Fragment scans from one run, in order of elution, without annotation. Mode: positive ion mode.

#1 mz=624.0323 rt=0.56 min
- (331.952 2)
- (393.969 3)
- (415.972 3)
- (455.987 3)
- (475.993 4)
- (477.987 6)
- (540.004 17)
- (541.006 2)
- (558.014 5)
- (622.028 100)
- (624.032 2)

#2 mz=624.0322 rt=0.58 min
- (331.953 2)
- (393.969 4)
- (413.976 2)
- (415.970 3)
- (455.986 3)
- (475.993 4)
- (477.989 5)
- (540.004 13)
- (541.006 3)
- (558.014 5)
- (622.029 100)
- (624.032 3)

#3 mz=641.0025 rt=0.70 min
- (69.049 27)
- (184.957 24)
- (233.195 25)
- (456.055 24)
- (467.762 27)
- (498.013 30)
- (500.112 24)
- (510.373 23)
- (518.018 26)
- (527.812 24)
- (540.019 34)
- (543.801 30)
- (602.022 100)
- (602.080 43)

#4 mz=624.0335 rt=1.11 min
- (393.970 4)
- (413.976 3)
- (415.972 2)
- (455.986 3)
- (475.994 3)
- (477.989 5)
- (540.007 15)
- (541.009 2)
- (558.017 5)
- (622.031 100)
- (624.034 3)

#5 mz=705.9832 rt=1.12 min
- (447.162 10)
- (518.006 9)
- (537.999 10)
- (582.021 21)
- (595.982 9)
- (602.022 63)
- (603.018 17)
- (617.982 10)
- (622.027 16)
- (644.015 19)
- (645.021 15)
- (685.961 16)
- (686.956 9)
- (705.982 100)

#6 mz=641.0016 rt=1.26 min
- (142.994 44)
- (245.922 46)
- (277.846 35)
- (287.236 46)
- (301.059 42)
- (309.956 44)
- (435.980 40)
- (460.827 36)
- (462.932 35)
- (490.028 65)
- (518.027 43)
- (561.325 44)
- (602.022 100)
- (637.992 51)

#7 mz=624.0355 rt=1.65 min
- (393.969 3)
- (413.976 3)
- (415.972 2)
- (455.986 3)
- (475.992 3)
- (477.988 6)
- (540.006 14)
- (541.010 2)
- (558.016 4)
- (622.030 100)
- (624.034 3)

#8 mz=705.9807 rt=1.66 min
- (173.054 10)
- (503.687 11)
- (582.011 17)
- (601.656 13)
- (602.019 100)
- (603.032 10)
- (619.957 11)
- (622.030 15)
- (644.010 27)
- (645.010 12)
- (657.988 11)
- (661.062 12)
- (685.968 19)
- (705.980 84)

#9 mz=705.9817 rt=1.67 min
- (460.047 14)
- (495.999 10)
- (529.826 10)
- (539.993 10)
- (582.017 17)
- (602.024 83)
- (603.030 16)
- (622.025 13)
- (637.998 10)
- (639.993 20)
- (644.009 32)
- (685.970 17)
- (688.041 10)
- (705.982 100)

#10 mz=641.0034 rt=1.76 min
- (209.036 24)
- (243.022 22)
- (315.105 23)
- (379.282 26)
- (416.960 22)
- (442.277 25)
- (518.008 42)
- (522.217 21)
- (548.420 27)
- (551.417 23)
- (556.316 21)
- (602.026 100)
- (618.000 34)
- (619.961 41)

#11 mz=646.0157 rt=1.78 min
- (299.046 6)
- (302.809 3)
- (313.866 4)
- (331.224 3)
- (427.815 3)
- (437.385 3)
- (516.733 3)
- (543.523 3)
- (570.363 3)
- (571.119 3)
- (602.039 5)
- (603.434 4)
- (644.010 100)
- (646.021 10)

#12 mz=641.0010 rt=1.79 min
- (229.907 23)
- (338.991 32)
- (353.949 24)
- (447.953 29)
- (453.993 25)
- (456.996 22)
- (469.163 25)
- (538.009 26)
- (541.766 57)
- (580.892 27)
- (602.034 100)
- (624.515 26)
- (637.870 27)
- (637.986 27)

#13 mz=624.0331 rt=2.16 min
- (331.952 2)
- (393.970 3)
- (413.975 2)
- (455.986 3)
- (475.993 4)
- (477.988 5)
- (540.005 13)
- (541.008 2)
- (558.015 5)
- (622.030 100)
- (624.033 3)

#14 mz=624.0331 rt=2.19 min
- (393.970 3)
- (415.971 2)
- (455.989 3)
- (475.992 3)
- (477.988 5)
- (540.006 12)
- (558.015 4)
- (622.030 100)
- (624.033 2)

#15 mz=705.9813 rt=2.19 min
- (250.944 12)
- (439.706 14)
- (498.013 16)
- (517.995 14)
- (549.968 11)
- (582.030 16)
- (602.025 100)
- (603.023 23)
- (622.024 14)
- (637.970 17)
- (644.011 35)
- (645.019 12)
- (685.985 14)
- (705.979 92)

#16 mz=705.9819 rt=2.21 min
- (394.114 14)
- (518.010 14)
- (552.927 13)
- (582.017 14)
- (602.025 89)
- (603.027 32)
- (621.952 16)
- (622.034 31)
- (638.970 14)
- (644.010 27)
- (657.971 14)
- (685.981 27)
- (690.004 14)
- (705.982 100)

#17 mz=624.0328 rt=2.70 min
- (393.969 4)
- (413.976 2)
- (415.973 2)
- (455.987 2)
- (475.993 3)
- (477.989 5)
- (540.005 15)
- (558.017 5)
- (622.029 100)
- (624.033 2)

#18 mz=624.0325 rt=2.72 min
- (393.971 3)
- (413.975 2)
- (455.986 2)
- (475.993 2)
- (477.987 5)
- (540.005 12)
- (558.016 5)
- (622.029 100)
- (624.033 3)

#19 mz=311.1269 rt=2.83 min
- (129.105 8)
- (150.056 13)
- (152.038 34)
- (159.060 9)
- (170.050 48)
- (188.058 40)
- (198.043 86)
- (199.046 8)
- (200.039 9)
- (216.053 100)
- (217.057 16)
- (234.063 41)
- (281.095 8)
- (299.102 9)

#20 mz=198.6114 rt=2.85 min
- (96.082 29)
- (114.094 19)
- (124.977 16)
- (142.068 31)
- (151.074 51)
- (152.037 100)
- (153.039 18)
- (160.076 19)
- (170.048 93)
- (171.051 29)
- (186.020 22)
- (187.026 15)
- (188.059 38)
- (189.066 17)

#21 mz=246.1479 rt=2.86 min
- (96.081 9)
- (114.092 7)
- (133.065 19)
- (136.073 56)
- (142.069 47)
- (151.075 100)
- (152.038 39)
- (160.080 42)
- (170.048 65)
- (171.053 5)
- (188.059 42)
- (190.106 5)
- (199.111 12)
- (206.070 13)

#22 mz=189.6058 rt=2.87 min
- (96.980 9)
- (109.025 10)
- (138.045 10)
- (141.023 11)
- (142.072 10)
- (151.077 19)
- (152.038 32)
- (153.040 10)
- (156.074 8)
- (162.073 12)
- (165.023 8)
- (170.048 100)
- (186.044 10)
- (188.058 31)

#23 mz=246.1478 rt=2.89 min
- (114.091 7)
- (131.099 7)
- (133.063 9)
- (136.074 100)
- (137.069 7)
- (141.014 8)
- (142.069 23)
- (151.074 37)
- (152.038 24)
- (160.078 18)
- (170.047 24)
- (188.057 16)
- (199.115 11)
- (238.959 7)

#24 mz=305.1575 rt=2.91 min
- (110.071 18)
- (136.076 12)
- (143.118 21)
- (151.077 12)
- (159.097 13)
- (186.974 13)
- (188.059 12)
- (190.053 11)
- (202.079 10)
- (203.003 12)
- (206.074 10)
- (210.081 10)
- (216.053 11)
- (305.157 100)

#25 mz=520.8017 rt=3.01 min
- (110.071 24)
- (127.086 87)
- (155.080 100)
- (169.094 23)
- (169.135 38)
- (197.131 44)
- (215.137 22)
- (217.080 27)
- (248.158 23)
- (266.145 24)
- (284.160 59)
- (330.168 30)
- (395.192 36)
- (413.201 48)

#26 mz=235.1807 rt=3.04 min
- (86.098 23)
- (105.071 12)
- (106.074 14)
- (117.063 11)
- (120.081 18)
- (124.090 15)
- (133.930 13)
- (133.992 11)
- (134.095 18)
- (136.925 11)
- (191.097 10)
- (200.944 11)
- (233.168 10)
- (235.178 100)

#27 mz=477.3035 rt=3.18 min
- (147.113 15)
- (155.080 31)
- (197.128 16)
- (199.181 61)
- (200.135 12)
- (200.184 19)
- (227.174 41)
- (256.124 25)
- (284.123 100)
- (300.157 24)
- (307.678 12)
- (331.236 16)
- (369.208 18)
- (397.209 23)

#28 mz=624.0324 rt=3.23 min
- (393.971 3)
- (413.975 2)
- (415.974 2)
- (455.987 3)
- (475.993 4)
- (477.989 6)
- (540.006 14)
- (541.009 2)
- (558.016 5)
- (622.030 100)
- (624.035 3)

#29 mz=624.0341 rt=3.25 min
- (331.952 2)
- (393.970 3)
- (413.978 2)
- (415.974 2)
- (455.986 3)
- (475.993 3)
- (477.990 6)
- (540.006 15)
- (558.017 5)
- (622.030 100)
- (624.035 3)

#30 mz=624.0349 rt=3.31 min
- (331.953 2)
- (393.969 3)
- (415.973 3)
- (455.989 3)
- (475.993 3)
- (477.989 5)
- (540.006 13)
- (558.015 5)
- (622.030 100)
- (624.034 3)

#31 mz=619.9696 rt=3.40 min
- (269.934 8)
- (289.941 9)
- (331.956 12)
- (351.960 10)
- (393.969 31)
- (413.976 18)
- (415.972 20)
- (455.987 16)
- (457.984 8)
- (475.993 34)
- (477.989 36)
- (540.005 100)
- (541.010 11)
- (558.016 40)

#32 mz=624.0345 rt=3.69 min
- (331.953 2)
- (393.971 4)
- (455.986 3)
- (475.993 4)
- (477.988 6)
- (540.007 14)
- (558.017 6)
- (622.030 100)
- (624.032 3)

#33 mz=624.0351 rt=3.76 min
- (393.970 3)
- (413.978 2)
- (455.987 3)
- (475.994 2)
- (477.990 5)
- (540.006 13)
- (558.016 5)
- (622.031 100)
- (624.035 3)

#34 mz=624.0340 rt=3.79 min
- (393.971 3)
- (455.988 3)
- (475.993 3)
- (477.988 5)
- (540.007 14)
- (558.018 4)
- (622.031 100)
- (624.036 2)

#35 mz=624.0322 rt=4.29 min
- (331.953 2)
- (393.969 4)
- (455.987 3)
- (475.993 4)
- (477.988 6)
- (540.005 15)
- (541.008 2)
- (558.015 5)
- (622.029 100)
- (624.037 3)

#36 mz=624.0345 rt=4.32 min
- (393.970 4)
- (413.975 2)
- (415.972 2)
- (455.986 4)
- (475.994 4)
- (477.989 6)
- (540.006 14)
- (541.008 3)
- (558.015 5)
- (622.029 100)
- (624.032 2)

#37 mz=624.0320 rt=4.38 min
- (331.951 2)
- (393.970 4)
- (413.975 3)
- (415.971 3)
- (455.986 4)
- (475.992 4)
- (477.988 7)
- (540.005 14)
- (541.006 2)
- (558.015 4)
- (622.028 100)
- (624.032 3)

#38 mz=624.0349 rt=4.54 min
- (393.971 3)
- (415.972 3)
- (455.987 3)
- (475.992 4)
- (477.989 5)
- (540.007 16)
- (541.007 2)
- (558.016 5)
- (622.030 100)
- (624.033 3)

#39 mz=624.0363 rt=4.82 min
- (393.970 3)
- (455.987 3)
- (475.996 3)
- (477.989 5)
- (540.008 12)
- (558.017 4)
- (622.031 100)
- (624.035 3)

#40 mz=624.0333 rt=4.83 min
- (393.969 5)
- (413.974 2)
- (415.973 2)
- (455.988 3)
- (475.991 3)
- (477.991 5)
- (540.007 14)
- (558.017 4)
- (622.031 100)
- (624.035 2)

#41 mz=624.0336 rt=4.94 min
- (393.971 3)
- (413.976 2)
- (415.972 3)
- (455.987 4)
- (475.993 3)
- (477.989 7)
- (540.006 15)
- (541.012 3)
- (558.018 5)
- (622.030 100)
- (624.031 3)

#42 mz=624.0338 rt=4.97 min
- (331.954 2)
- (393.971 3)
- (413.977 2)
- (415.972 2)
- (455.988 3)
- (475.994 4)
- (477.990 7)
- (540.008 13)
- (541.007 2)
- (558.018 5)
- (622.031 100)
- (624.031 3)

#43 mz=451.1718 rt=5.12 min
- (124.077 15)
- (133.014 19)
- (133.066 19)
- (163.013 16)
- (191.075 15)
- (195.063 15)
- (277.134 14)
- (311.813 16)
- (337.023 93)
- (338.028 36)
- (393.083 68)
- (394.093 27)
- (412.853 15)
- (451.175 100)

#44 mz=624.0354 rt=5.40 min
- (393.971 3)
- (415.971 2)
- (455.987 3)
- (475.994 3)
- (477.988 6)
- (540.006 13)
- (558.014 5)
- (622.030 100)

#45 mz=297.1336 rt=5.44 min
- (98.975 10)
- (104.056 10)
- (105.071 14)
- (106.074 12)
- (107.082 10)
- (112.991 10)
- (123.080 7)
- (133.065 100)
- (150.062 7)
- (152.940 8)
- (155.007 7)
- (216.124 7)
- (253.907 7)
- (281.054 7)

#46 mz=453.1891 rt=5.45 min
- (102.012 5)
- (133.066 7)
- (135.077 7)
- (169.048 5)
- (219.178 6)
- (225.044 5)
- (226.055 5)
- (259.099 5)
- (319.116 13)
- (359.246 5)
- (387.049 5)
- (393.160 5)
- (408.997 5)
- (453.189 100)

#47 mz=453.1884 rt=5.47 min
- (133.068 10)
- (168.935 10)
- (193.031 9)
- (227.923 12)
- (237.025 11)
- (259.115 8)
- (289.112 13)
- (293.739 9)
- (303.115 10)
- (305.781 9)
- (307.984 9)
- (359.244 15)
- (445.909 9)
- (453.187 100)

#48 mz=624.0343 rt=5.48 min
- (393.970 4)
- (413.976 2)
- (455.989 3)
- (475.994 4)
- (477.989 5)
- (540.007 13)
- (541.009 2)
- (558.017 5)
- (622.031 100)
- (624.034 3)

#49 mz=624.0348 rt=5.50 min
- (331.954 2)
- (351.961 2)
- (393.970 3)
- (415.972 3)
- (455.989 3)
- (475.993 4)
- (477.990 8)
- (540.005 13)
- (558.017 5)
- (622.030 100)
- (624.032 3)

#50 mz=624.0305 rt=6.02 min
- (393.970 3)
- (413.975 2)
- (415.971 2)
- (455.987 3)
- (475.991 4)
- (477.988 6)
- (540.004 15)
- (558.017 4)
- (622.028 100)
- (624.033 2)

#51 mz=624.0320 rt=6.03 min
- (393.969 3)
- (413.976 3)
- (415.971 2)
- (455.984 3)
- (475.989 3)
- (477.988 7)
- (540.004 16)
- (558.014 6)
- (622.029 100)
- (624.031 4)

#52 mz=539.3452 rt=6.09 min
- (122.991 8)
- (160.042 7)
- (172.957 6)
- (184.072 100)
- (185.075 13)
- (289.020 7)
- (293.162 8)
- (296.107 7)
- (349.050 6)
- (360.871 6)
- (364.335 7)
- (367.857 7)
- (413.986 7)
- (514.970 7)

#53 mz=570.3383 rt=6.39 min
- (104.108 21)
- (124.997 9)
- (180.050 8)
- (184.073 100)
- (197.986 10)
- (239.092 8)
- (256.092 11)
- (312.120 14)
- (323.873 7)
- (340.141 8)
- (355.182 8)
- (371.975 9)
- (382.224 8)
- (428.207 12)

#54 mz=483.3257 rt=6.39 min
- (104.107 19)
- (105.108 6)
- (125.000 13)
- (166.065 6)
- (182.999 4)
- (184.072 100)
- (185.071 7)
- (186.049 5)
- (256.950 4)
- (299.253 13)
- (369.863 4)
- (393.847 4)
- (464.303 7)
- (483.330 8)

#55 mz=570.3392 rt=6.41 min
- (158.981 16)
- (176.043 15)
- (184.072 100)
- (185.079 12)
- (191.953 13)
- (196.042 18)
- (197.992 15)
- (222.088 17)
- (278.035 15)
- (279.118 14)
- (282.901 13)
- (312.118 14)
- (428.806 13)
- (432.130 13)

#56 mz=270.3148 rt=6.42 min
- (112.897 13)
- (118.920 27)
- (119.017 12)
- (122.917 13)
- (130.158 13)
- (136.932 23)
- (140.995 12)
- (155.089 16)
- (158.190 14)
- (158.934 14)
- (177.032 16)
- (188.907 13)
- (188.915 12)
- (270.313 100)

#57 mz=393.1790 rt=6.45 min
- (107.044 10)
- (135.017 12)
- (149.021 13)
- (184.069 16)
- (188.913 10)
- (271.983 10)
- (276.988 13)
- (309.135 12)
- (315.800 11)
- (335.129 10)
- (337.936 10)
- (343.196 16)
- (373.955 20)
- (393.180 100)

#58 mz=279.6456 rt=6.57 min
- (104.108 36)
- (112.991 38)
- (118.920 25)
- (124.999 29)
- (136.931 68)
- (154.942 30)
- (162.946 56)
- (170.912 19)
- (172.952 20)
- (180.955 47)
- (184.073 100)
- (192.953 17)
- (198.966 33)
- (226.017 18)

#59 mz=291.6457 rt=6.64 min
- (104.108 26)
- (121.021 18)
- (124.083 16)
- (135.920 15)
- (136.931 48)
- (154.943 23)
- (162.945 20)
- (180.955 22)
- (184.073 43)
- (210.964 16)
- (231.097 26)
- (233.151 26)
- (242.098 17)
- (249.183 100)

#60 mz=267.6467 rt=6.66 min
- (98.975 24)
- (102.927 26)
- (104.108 29)
- (105.068 23)
- (118.919 41)
- (124.998 59)
- (133.066 28)
- (135.920 26)
- (136.931 100)
- (157.016 19)
- (180.955 24)
- (184.074 66)
- (216.980 21)
- (240.101 23)

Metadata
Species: Homo sapiens
Mass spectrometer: maXis
Run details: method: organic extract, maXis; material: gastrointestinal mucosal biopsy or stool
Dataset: Human dataset
Keywords: Human, Gastrointestinal tract
MassIVE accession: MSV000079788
